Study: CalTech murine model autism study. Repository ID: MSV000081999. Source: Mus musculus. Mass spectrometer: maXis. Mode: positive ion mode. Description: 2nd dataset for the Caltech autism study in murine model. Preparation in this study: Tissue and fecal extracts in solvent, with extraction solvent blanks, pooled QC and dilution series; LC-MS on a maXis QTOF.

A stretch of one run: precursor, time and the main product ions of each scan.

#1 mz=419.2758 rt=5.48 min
- 419.2773: 1.00
- 396.0101: 0.12
- 343.1675: 0.11
- 333.2104: 0.10
- 351.9066: 0.10
- 393.7698: 0.10
- 265.1462: 0.09
- 288.8267: 0.09
- 315.0835: 0.09
- 264.8676: 0.08
- 213.1205: 0.08
- 347.1806: 0.08
- 398.8782: 0.08
- 314.2068: 0.07
- 295.0830: 0.07
- 316.8571: 0.07
- 406.7263: 0.07
- 192.8510: 0.07
- 323.1016: 0.07
- 354.0744: 0.06
- 238.0198: 0.06
- 298.9440: 0.06
- 154.9383: 0.06
- 283.1259: 0.06
- 376.8373: 0.06
- 414.8422: 0.06
- 257.1389: 0.05
- 208.8854: 0.05

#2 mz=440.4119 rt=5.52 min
- 440.4135: 1.00
- 283.2613: 0.24
- 340.3153: 0.19
- 144.9179: 0.13
- 266.9042: 0.11
- 352.6961: 0.11
- 210.8580: 0.11
- 291.1671: 0.10
- 89.0590: 0.09
- 180.9871: 0.09
- 239.2359: 0.08
- 356.2119: 0.08
- 382.3014: 0.08
- 438.2312: 0.08
- 203.0356: 0.08
- 300.2935: 0.08
- 95.0741: 0.07
- 300.7518: 0.07
- 373.9029: 0.07
- 83.0867: 0.07
- 371.1534: 0.07
- 414.8996: 0.07
- 217.9148: 0.06
- 322.8926: 0.06
- 398.2169: 0.06
- 399.0126: 0.06
- 401.7493: 0.06
- 392.9516: 0.06
- 241.0034: 0.05
- 354.8639: 0.05
- 358.2376: 0.05
- 368.9134: 0.05
- 269.1046: 0.04

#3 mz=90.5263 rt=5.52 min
- 88.0237: 1.00
- 79.0175: 0.54
- 87.0068: 0.25
- 87.9324: 0.11

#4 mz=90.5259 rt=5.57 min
- 88.0230: 1.00
- 79.0173: 0.30
- 87.0044: 0.10
- 86.9508: 0.09

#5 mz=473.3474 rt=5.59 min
- 473.3475: 1.00
- 244.8832: 0.12
- 176.0309: 0.10
- 412.9981: 0.08
- 348.1341: 0.07
- 320.8678: 0.07
- 140.1438: 0.06
- 331.9265: 0.06
- 387.0143: 0.06
- 159.0323: 0.06
- 415.3899: 0.06
- 449.1578: 0.06
- 184.0707: 0.05
- 234.9084: 0.05
- 305.1591: 0.05
- 314.8438: 0.05
- 344.8969: 0.05
- 412.9502: 0.05
- 312.9958: 0.05
- 332.8583: 0.05
- 358.8800: 0.05
- 371.1696: 0.04
- 227.8835: 0.04
- 339.2046: 0.04
- 449.6672: 0.04

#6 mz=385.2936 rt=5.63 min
- 385.2901: 1.00
- 380.9368: 0.09
- 236.9829: 0.09
- 242.9843: 0.08
- 255.1243: 0.08
- 253.2061: 0.07
- 379.1996: 0.07
- 202.9603: 0.07
- 281.0129: 0.07
- 381.9215: 0.07
- 235.9304: 0.07
- 255.0723: 0.07
- 348.8578: 0.07
- 337.2714: 0.06
- 305.9990: 0.06
- 380.7591: 0.06
- 229.1184: 0.06
- 214.0840: 0.05
- 324.9217: 0.05
- 174.9104: 0.04
- 368.8881: 0.03

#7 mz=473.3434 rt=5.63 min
- 473.3460: 1.00
- 172.9178: 0.11
- 374.8779: 0.11
- 285.0617: 0.10
- 324.8836: 0.09
- 420.1820: 0.09
- 207.0244: 0.09
- 404.3961: 0.09
- 284.8260: 0.08
- 340.3802: 0.08
- 349.1259: 0.08
- 80.9454: 0.08
- 270.9070: 0.08
- 195.1011: 0.07
- 130.8896: 0.07
- 345.7807: 0.07
- 437.7562: 0.07
- 390.1409: 0.07
- 428.8694: 0.07
- 194.9888: 0.06
- 431.2176: 0.06
- 394.0158: 0.06
- 210.8929: 0.06
- 340.8618: 0.06
- 461.8053: 0.06
- 217.9534: 0.05
- 425.0393: 0.05
- 366.8091: 0.05
- 431.8068: 0.05
- 379.8308: 0.03

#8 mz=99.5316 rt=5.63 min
- 87.0032: 1.00
- 90.9454: 0.45
- 78.0006: 0.43
- 97.0283: 0.42
- 98.0070: 0.34
- 96.0101: 0.27

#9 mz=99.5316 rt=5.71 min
- 87.0052: 1.00
- 96.0085: 0.44

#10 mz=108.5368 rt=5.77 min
- 87.0046: 1.00
- 96.0084: 0.91
- 95.0269: 0.57
- 88.0224: 0.39

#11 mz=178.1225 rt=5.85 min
- 178.1242: 1.00
- 119.0468: 0.21
- 101.0037: 0.14
- 174.9912: 0.11
- 91.0507: 0.10
- 152.9772: 0.09
- 130.9980: 0.07
- 118.9675: 0.04
- 159.0116: 0.04

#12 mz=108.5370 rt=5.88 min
- 86.0088: 1.00
- 77.9984: 0.73
- 97.0092: 0.64
